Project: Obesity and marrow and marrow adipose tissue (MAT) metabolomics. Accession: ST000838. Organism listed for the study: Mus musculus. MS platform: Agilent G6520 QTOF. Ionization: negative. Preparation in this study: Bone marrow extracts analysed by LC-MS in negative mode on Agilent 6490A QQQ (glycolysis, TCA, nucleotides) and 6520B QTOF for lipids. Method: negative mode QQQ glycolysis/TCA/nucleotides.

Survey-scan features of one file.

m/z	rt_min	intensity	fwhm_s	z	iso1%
638.339	16.61	8.5e2	16	-	-
293.890	16.61	8.2e2	8	-	-
565.278	16.61	7.8e2	39	-	-
544.307	16.63	1.2e3	20	-	-
332.920	16.63	9.7e2	63	-	-
319.096	16.63	8.9e2	12	-	-
289.106	16.65	1.1e3	9	-	-
177.039	16.65	9.9e2	9	-	-
260.922	16.65	9.7e2	42	-	-
367.070	16.65	9.1e2	18	-	-
420.226	16.65	8.0e2	8	-	-
458.231	16.66	9.9e2	10	-	-
194.991	16.66	8.7e2	39	-	-
585.343	16.66	7.8e2	50	-	-
458.225	16.68	1.1e3	35	-	-
356.999	16.68	8.7e2	53	-	-
329.091	16.70	1.3e3	12	-	-
636.361	16.70	9.7e2	71	-	-
433.189	16.70	8.7e2	8	-	-
358.163	16.70	8.6e2	6	-	-
174.840	16.70	8.2e2	25	-	-
511.288	16.70	8.2e2	11	-	-
408.286	16.71	1.4e3	132	-	-
421.222	16.71	1.0e3	27	-	-
374.149	16.71	9.0e2	25	-	-
205.073	16.71	9.0e2	11	-	-
464.268	16.73	1.2e3	9	-	-
403.189	16.73	8.5e2	9	-	-
191.055	16.73	8.1e2	6	-	-
607.358	16.73	7.6e2	10	-	-
330.980	16.74	1.3e3	15	-	-
474.251	16.76	1.6e3	5	-	-
506.288	16.76	8.9e2	11	-	-
333.121	16.76	8.0e2	9	-	-
263.114	16.78	1.0e3	13	-	-
528.292	16.78	9.6e2	19	-	-
307.142	16.78	8.8e2	14	-	-
581.356	16.78	8.5e2	8	-	-
459.215	16.78	8.2e2	8	-	-
235.926	16.79	9.2e2	61	-	-
177.043	16.79	9.1e2	10	-	-
205.077	16.79	8.5e2	9	-	-
390.255	16.81	1.3e3	94	-	-
420.230	16.81	1.0e3	8	-	-
450.310	16.81	7.7e2	25	-	-
257.931	16.83	1.6e3	12	-	-
499.281	16.83	1.3e3	16	-	-
212.935	16.83	1.2e3	18	-	-
681.358	16.84	9.4e2	18	-	-
173.080	16.84	7.8e2	8	-	-
293.894	16.86	1.2e3	47	-	-
435.285	16.86	1.0e3	10	-	-
672.342	16.86	7.6e2	40	-	-
256.240	16.88	1.4e3	151	-	-
543.302	16.88	1.0e3	13	-	-
261.127	16.88	9.1e2	10	-	-
260.922	16.88	8.2e2	19	-	-
275.115	16.89	1.7e3	20	-	-
581.366	16.89	8.9e2	6	-	-
460.235	16.91	1.3e3	14	-	-
337.904	16.91	1.2e3	101	-	-
338.974	16.91	1.1e3	66	-	-
417.185	16.91	8.7e2	6	-	-
561.316	16.91	7.7e2	20	-	-
431.190	16.93	1.0e3	16	-	-
518.287	16.94	1.3e3	20	-	-
233.105	16.94	1.2e3	26	-	-
138.984	16.94	9.0e2	16	-	-
245.109	16.94	8.8e2	13	-	-
307.144	16.94	8.7e2	8	-	-
561.307	16.94	8.2e2	11	-	-
388.983	16.96	8.8e2	10	-	-
119.019	16.98	1.4e3	13	-	-
380.981	16.98	1.1e3	30	-	-
506.298	16.98	1.1e3	46	-	-
431.184	16.99	1.2e3	22	-	-
346.098	16.99	9.2e2	24	-	-
491.276	17.01	1.6e3	41	-	-
317.105	17.01	1.5e3	15	-	-
292.092	17.01	8.9e2	8	-	-
325.174	17.01	8.7e2	12	-	-
174.058	17.01	7.9e2	18	-	-
485.270	17.03	1.4e3	107	-	-
289.118	17.03	1.2e3	10	-	-
591.330	17.03	8.5e2	6	-	-
421.222	17.04	1.1e3	23	-	-
351.018	17.04	9.5e2	10	-	-
319.126	17.04	8.3e2	8	-	-
275.110	17.06	1.4e3	10	-	-
605.351	17.06	1.1e3	38	-	-
332.136	17.06	9.6e2	13	-	-
405.000	17.06	7.9e2	17	-	-
476.330	17.06	7.9e2	8	-	-
217.096	17.08	9.3e2	15	-	-
253.022	17.09	1.3e3	11	-	-
317.097	17.09	1.2e3	15	-	-
581.366	17.09	1.1e3	9	-	-
155.866	17.09	8.5e2	4	-	-
59.015	17.09	8.3e2	72	-	-
332.918	17.11	1.1e3	15	-	-
233.102	17.11	1.0e3	8	-	-
420.237	17.11	8.1e2	12	-	-
558.319	17.11	7.6e2	9	-	-
499.279	17.13	1.4e3	7	-	-
189.080	17.13	1.2e3	14	-	-
447.273	17.14	1.4e3	16	-	-
335.909	17.14	1.3e3	68	-	-
203.093	17.14	1.3e3	13	-	-
500.266	17.14	9.1e2	4	-	-
191.054	17.16	1.6e3	10	-	-
419.218	17.16	1.5e3	13	-	-
367.071	17.16	8.9e2	45	-	-
152.988	17.16	8.5e2	12	-	-
128.037	17.16	8.2e2	78	-	-
217.102	17.18	1.0e3	11	-	-
528.297	17.18	9.0e2	12	-	-
161.844	17.19	1.4e3	13	-	-
159.847	17.19	8.8e2	14	-	-
581.360	17.19	8.8e2	13	-	-
360.150	17.19	8.7e2	9	-	-
195.995	17.19	8.1e2	17	-	-
198.958	17.21	1.5e3	12	-	-
474.254	17.21	1.5e3	41	-	-
545.298	17.21	1.2e3	65	-	-
514.300	17.21	1.1e3	10	-	-
138.981	17.21	1.0e3	6	-	-
459.314	17.21	1.0e3	13	-	-
380.981	17.21	9.6e2	33	-	-
403.187	17.21	9.4e2	6	-	-
328.963	17.21	8.1e2	7	-	-
347.213	17.21	7.8e2	35	-	-
189.078	17.23	1.3e3	19	-	-
475.281	17.23	1.1e3	15	-	-
289.103	17.23	1.0e3	13	-	-
201.115	17.23	8.9e2	19	-	-
155.868	17.23	8.7e2	40	-	-
565.281	17.24	8.4e2	19	-	-
519.277	17.26	1.1e3	13	1	41
401.203	17.26	9.4e2	99	-	-
332.139	17.26	8.3e2	5	-	-
419.216	17.28	1.4e3	28	-	-
464.273	17.28	1.3e3	58	-	-
338.902	17.28	1.0e3	46	-	-
665.340	17.28	9.0e2	57	-	-
172.844	17.28	8.9e2	10	-	-
276.936	17.28	8.2e2	14	-	-
174.060	17.28	7.9e2	20	-	-
499.280	17.29	1.2e3	8	-	-
475.291	17.29	1.1e3	25	-	-
195.036	17.29	1.1e3	46	-	-
144.995	17.29	9.7e2	28	-	-
131.034	17.29	9.5e2	10	-	-
147.033	17.29	9.2e2	10	-	-
209.067	17.29	8.9e2	62	-	-
116.031	17.29	8.2e2	7	-	-
401.200	17.29	8.1e2	10	-	-
330.977	17.31	1.3e3	40	-	-
291.101	17.31	1.1e3	6	-	-
201.806	17.31	8.0e2	34	-	-
177.043	17.33	1.6e3	32	-	-
330.980	17.33	1.2e3	14	-	-
194.994	17.33	1.1e3	6	-	-
390.255	17.33	1.1e3	9	-	-
420.229	17.34	9.2e2	26	-	-
293.893	17.34	9.0e2	25	-	-
364.239	17.34	8.7e2	9	-	-
403.191	17.34	8.0e2	25	-	-
374.150	17.34	7.8e2	27	-	-
168.991	17.36	1.7e3	46	-	-
259.924	17.36	1.3e3	83	-	-
317.102	17.36	1.2e3	6	-	-
248.052	17.36	9.7e2	9	-	-
673.351	17.37	1.4e3	53	1	39
195.995	17.37	1.3e3	15	-	-
288.073	17.37	1.0e3	24	-	-
421.224	17.37	8.7e2	10	-	-
138.984	17.41	1.6e3	18	-	-
139.032	17.41	1.2e3	7	-	-
196.997	17.42	8.8e2	29	-	-
240.006	17.44	1.1e3	6	-	-
528.291	17.44	9.9e2	8	-	-
418.238	17.46	1.5e3	31	-	-
477.273	17.46	1.2e3	64	-	-
519.286	17.46	8.2e2	8	-	-
499.285	17.49	1.3e3	40	-	-
579.328	17.49	8.8e2	6	-	-
260.924	17.51	7.5e2	30	-	-
261.059	17.52	8.4e2	11	-	-
375.181	17.52	7.9e2	9	-	-
423.281	17.52	7.5e2	20	-	-
177.044	17.54	1.0e3	8	-	-
518.291	17.56	1.1e3	35	-	-
672.342	17.56	7.8e2	28	-	-
389.127	17.57	1.6e3	35	-	-
337.907	17.57	1.1e3	13	-	-
346.101	17.57	1.0e3	19	-	-
338.976	17.57	1.0e3	22	-	-
360.141	17.57	9.1e2	10	-	-
333.804	17.57	9.1e2	44	-	-
420.240	17.57	8.5e2	9	-	-
272.891	17.57	8.2e2	27	-	-
301.822	17.57	8.1e2	17	-	-
332.922	17.59	1.2e3	59	-	-
468.248	17.59	7.6e2	12	-	-
194.913	17.61	1.4e3	11	-	-
211.935	17.61	1.4e3	57	-	-
514.295	17.61	1.2e3	57	-	-
233.063	17.61	8.7e2	16	-	-
500.273	17.61	8.2e2	15	-	-
266.979	17.61	8.1e2	14	-	-
365.226	17.61	7.9e2	22	-	-
460.243	17.62	1.3e3	7	-	-
546.317	17.62	1.3e3	188	-	-
431.186	17.62	9.8e2	15	-	-
194.990	17.62	9.7e2	6	-	-
531.307	17.64	1.5e3	12	-	-
337.903	17.64	1.2e3	36	-	-
474.262	17.64	1.1e3	10	-	-
581.366	17.64	9.9e2	24	-	-
170.945	17.64	8.6e2	7	-	-
333.112	17.64	7.5e2	9	-	-
464.277	17.66	1.1e3	15	-	-
388.973	17.66	8.0e2	16	-	-
514.302	17.67	1.2e3	13	-	-
729.364	17.67	9.7e2	58	1	44
172.842	17.67	7.9e2	20	-	-
291.100	17.67	7.9e2	10	-	-
403.184	17.69	7.8e2	8	-	-
485.276	17.71	1.3e3	6	-	-
699.362	17.71	1.3e3	81	-	-
475.284	17.71	9.2e2	13	-	-
360.146	17.71	9.2e2	15	-	-
753.383	17.71	8.0e2	42	-	-
445.250	17.72	1.2e3	30	-	-
261.062	17.72	1.2e3	9	-	-
329.100	17.72	1.2e3	21	-	-
209.065	17.72	8.2e2	11	-	-
499.285	17.74	1.2e3	12	-	-
605.342	17.74	8.8e2	13	-	-
514.288	17.74	8.5e2	10	-	-
235.927	17.74	7.9e2	8	-	-
419.224	17.76	1.3e3	15	-	-
288.071	17.76	1.1e3	21	-	-
458.228	17.76	1.0e3	5	-	-
605.352	17.76	9.9e2	24	-	-
543.291	17.76	8.2e2	11	-	-
491.275	17.77	1.4e3	37	-	-
257.927	17.77	1.3e3	12	-	-
432.269	17.77	9.7e2	23	-	-
346.095	17.77	8.9e2	8	-	-
276.054	17.79	1.3e3	24	-	-
500.276	17.79	8.8e2	15	-	-
365.901	17.79	8.4e2	7	-	-
450.313	17.81	9.9e2	83	-	-
195.035	17.81	9.7e2	52	-	-
485.271	17.82	1.4e3	39	-	-
418.238	17.82	1.4e3	15	-	-
545.307	17.82	9.6e2	5	-	-
518.282	17.82	7.8e2	12	-	-
380.983	17.84	8.2e2	6	-	-
261.061	17.87	1.2e3	27	-	-
343.027	17.89	9.9e2	9	-	-
363.015	17.91	1.1e3	7	-	-
96.969	17.91	1.0e3	9	-	-
444.907	17.91	9.2e2	11	-	-
259.025	17.92	1.5e3	19	-	-
272.890	17.92	1.0e3	22	-	-
338.974	17.92	9.6e2	36	-	-
264.044	17.92	8.7e2	8	-	-
118.944	17.94	1.1e3	9	-	-
88.989	17.96	1.1e3	9	-	-
368.928	17.96	7.6e2	6	-	-
388.978	17.97	9.1e2	27	-	-
459.313	17.97	7.6e2	9	-	-
333.804	18.00	9.6e2	27	-	-
435.292	18.00	9.3e2	9	-	-
230.989	18.02	1.7e3	200	-	-
405.037	18.02	1.4e3	9	-	-
531.309	18.02	1.2e3	14	-	-
335.800	18.02	1.2e3	21	-	-
431.281	18.02	7.9e2	40	-	-
678.398	18.02	7.5e2	33	-	-
197.962	18.02	7.5e2	18	-	-
291.098	18.04	8.7e2	9	-	-
332.920	18.05	1.2e3	54	-	-
518.284	18.05	9.3e2	12	-	-
440.877	18.05	8.2e2	58	-	-
475.290	18.07	1.3e3	12	-	-
581.364	18.07	1.2e3	97	-	-
516.291	18.07	1.2e3	15	-	-
543.297	18.07	1.1e3	46	-	-
558.070	18.07	8.1e2	28	-	-
442.872	18.07	7.6e2	47	-	-
294.895	18.10	7.5e2	16	-	-
156.948	18.12	9.4e2	69	-	-
458.227	18.14	1.2e3	32	-	-
511.290	18.14	8.0e2	9	-	-
338.901	18.15	1.1e3	36	-	-
415.185	18.15	1.1e3	18	-	-
360.144	18.15	9.7e2	18	-	-
288.070	18.15	9.4e2	12	-	-
174.062	18.15	8.5e2	55	-	-
233.063	18.15	8.4e2	12	-	-
367.070	18.15	7.5e2	7	-	-
276.054	18.17	1.4e3	74	-	-
335.906	18.19	1.3e3	47	-	-
390.134	18.22	1.1e3	26	-	-
261.062	18.22	1.0e3	22	-	-
699.366	18.22	9.7e2	38	-	-
447.269	18.24	1.5e3	9	-	-
532.310	18.24	1.4e3	14	-	-
248.048	18.24	1.2e3	125	-	-
681.361	18.24	8.3e2	24	-	-
432.269	18.24	8.0e2	13	-	-
518.293	18.24	8.0e2	13	-	-
208.075	18.24	7.7e2	40	-	-
460.237	18.25	1.3e3	19	-	-
516.296	18.25	1.3e3	15	-	-
544.306	18.25	1.1e3	96	-	-
527.283	18.25	1.1e3	21	-	-
519.277	18.25	9.5e2	16	-	-
372.139	18.25	9.1e2	39	-	-
341.040	18.25	8.8e2	12	-	-
380.978	18.25	8.7e2	81	-	-
558.074	18.25	7.7e2	17	-	-
326.028	18.27	1.2e3	32	-	-
605.348	18.27	1.1e3	22	-	-
506.301	18.27	9.8e2	29	-	-
280.986	18.27	9.3e2	33	-	-
419.276	18.27	8.2e2	47	-	-
591.320	18.27	7.5e2	18	-	-
445.249	18.29	1.3e3	18	-	-
256.831	18.29	8.2e2	15	-	-
374.145	18.29	7.7e2	6	-	-
291.102	18.30	8.8e2	7	-	-
729.361	18.30	8.6e2	30	-	-
664.351	18.30	7.6e2	15	-	-
370.873	18.32	1.4e3	69	-	-
390.258	18.32	1.4e3	105	-	-
346.074	18.32	1.2e3	9	-	-
565.280	18.32	8.7e2	9	-	-
332.141	18.32	8.2e2	20	-	-
465.266	18.32	8.1e2	29	-	-
546.320	18.34	1.0e3	16	-	-
533.315	18.35	7.7e2	9	-	-
260.922	18.37	9.0e2	42	-	-
421.042	18.37	8.4e2	8	-	-
166.025	18.39	8.9e2	6	-	-
195.037	18.39	8.6e2	12	-	-
289.915	18.40	1.6e3	19	-	-
168.994	18.40	1.4e3	11	-	-
709.357	18.40	8.7e2	23	-	-
558.069	18.40	8.2e2	66	-	-
289.103	18.42	8.4e2	4	-	-
333.112	18.42	7.5e2	13	-	-
341.035	18.44	9.3e2	16	-	-
729.370	18.44	8.9e2	9	-	-
348.883	18.45	1.3e3	23	-	-
365.895	18.45	1.1e3	28	-	-
605.342	18.45	1.1e3	10	-	-
415.182	18.45	8.7e2	26	-	-
238.873	18.47	1.4e3	17	-	-
156.949	18.47	8.0e2	18	-	-
514.295	18.49	1.3e3	42	-	-
234.803	18.49	1.2e3	11	-	-
236.803	18.49	9.6e2	9	-	-
421.225	18.49	9.5e2	79	-	-
239.873	18.49	9.5e2	9	-	-
675.354	18.49	8.2e2	31	-	-
558.328	18.49	7.7e2	24	-	-
236.870	18.49	7.6e2	6	-	-
333.814	18.50	1.7e3	12	3	38
338.817	18.50	1.6e3	10	-	-
673.347	18.50	1.4e3	7	-	-
234.875	18.50	1.3e3	8	-	-
330.821	18.50	9.8e2	12	-	-
232.802	18.50	8.2e2	10	-	-
337.811	18.50	8.2e2	11	-	-
591.327	18.50	8.0e2	8	-	-
230.802	18.50	7.8e2	5	-	-
240.874	18.52	1.6e3	15	-	-
237.872	18.52	1.5e3	7	-	-
330.978	18.52	1.4e3	36	-	-
156.896	18.52	1.0e3	13	-	-
159.896	18.52	9.6e2	10	-	-
420.233	18.52	8.4e2	21	-	-
259.828	18.54	1.6e3	5	-	-
334.815	18.54	1.5e3	13	-	-
237.875	18.54	1.4e3	11	-	-
332.817	18.54	1.3e3	9	-	-
370.875	18.54	1.2e3	6	-	-
162.891	18.55	1.3e3	10	-	-
475.284	18.55	1.1e3	46	-	-
431.189	18.55	9.3e2	19	-	-
403.185	18.55	7.9e2	20	-	-
665.338	18.59	9.5e2	64	-	-
284.273	18.59	9.3e2	16	-	-
528.298	18.59	8.3e2	17	-	-
259.820	18.60	1.7e3	62	-	-
531.300	18.60	1.6e3	54	-	-
